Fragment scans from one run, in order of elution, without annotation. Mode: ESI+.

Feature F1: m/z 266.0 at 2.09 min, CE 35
Mass:
249.0
Intensity:
100

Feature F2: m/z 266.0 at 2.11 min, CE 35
Mass:
249.0
Intensity:
100

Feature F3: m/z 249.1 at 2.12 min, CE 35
Mass:
101.0 115.0 117.1 173.1 174.2 175.0 231.1
Intensity:
5 34 11 100 6 6 6

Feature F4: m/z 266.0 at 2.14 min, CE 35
Mass:
249.1
Intensity:
100

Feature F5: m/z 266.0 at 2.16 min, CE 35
Mass:
249.0
Intensity:
100

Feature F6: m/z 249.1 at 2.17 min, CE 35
Mass:
101.0 115.0 117.0 173.0 174.4 175.1 231.0
Intensity:
6 33 12 100 4 5 5

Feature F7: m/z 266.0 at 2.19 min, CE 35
Mass:
249.1
Intensity:
100

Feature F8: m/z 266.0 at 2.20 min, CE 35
Mass:
249.0
Intensity:
100

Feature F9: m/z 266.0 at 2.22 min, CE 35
Mass:
249.0
Intensity:
100

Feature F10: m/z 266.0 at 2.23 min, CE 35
Mass:
249.0
Intensity:
100

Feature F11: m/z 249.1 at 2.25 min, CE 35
Mass:
101.0 114.9 117.0 173.0 174.2 175.2 231.2
Intensity:
6 30 12 100 6 6 4

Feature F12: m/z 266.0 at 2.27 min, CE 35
Mass:
249.1
Intensity:
100

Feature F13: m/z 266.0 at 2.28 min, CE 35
Mass:
249.0
Intensity:
100

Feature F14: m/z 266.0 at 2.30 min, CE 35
Mass:
249.1
Intensity:
100

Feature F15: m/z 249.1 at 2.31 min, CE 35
Mass:
101.1 114.9 117.1 173.0 174.1 175.1 230.9
Intensity:
5 33 11 100 5 7 4

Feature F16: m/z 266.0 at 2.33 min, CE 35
Mass:
249.0
Intensity:
100

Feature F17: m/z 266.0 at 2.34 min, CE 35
Mass:
249.1
Intensity:
100

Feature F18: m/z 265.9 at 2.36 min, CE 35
Mass:
249.0
Intensity:
100

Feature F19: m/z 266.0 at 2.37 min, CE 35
Mass:
249.1
Intensity:
100

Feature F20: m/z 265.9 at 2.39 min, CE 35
Mass:
249.1
Intensity:
100

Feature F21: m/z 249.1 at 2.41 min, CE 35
Mass:
101.0 115.0 117.1 173.0 174.3 175.1 231.1
Intensity:
6 31 11 100 4 6 6

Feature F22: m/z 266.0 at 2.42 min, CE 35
Mass:
249.0
Intensity:
100

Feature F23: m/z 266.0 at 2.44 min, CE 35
Mass:
249.0
Intensity:
100

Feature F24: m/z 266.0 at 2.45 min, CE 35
Mass:
249.1
Intensity:
100

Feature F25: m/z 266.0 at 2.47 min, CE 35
Mass:
249.1
Intensity:
100

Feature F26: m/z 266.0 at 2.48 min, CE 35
Mass:
249.1
Intensity:
100

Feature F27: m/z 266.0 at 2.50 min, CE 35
Mass:
249.1
Intensity:
100

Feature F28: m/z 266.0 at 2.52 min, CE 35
Mass:
249.1
Intensity:
100

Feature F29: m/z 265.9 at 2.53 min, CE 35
Mass:
249.0
Intensity:
100

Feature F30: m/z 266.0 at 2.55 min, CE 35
Mass:
249.2
Intensity:
100

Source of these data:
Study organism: Lotus japonicus
Instrument: LTQ-FT (Thermo Fisher Scientific)
Sample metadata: ecotype: B-129; organism: Lotus japonicus; tissue: flower
Project: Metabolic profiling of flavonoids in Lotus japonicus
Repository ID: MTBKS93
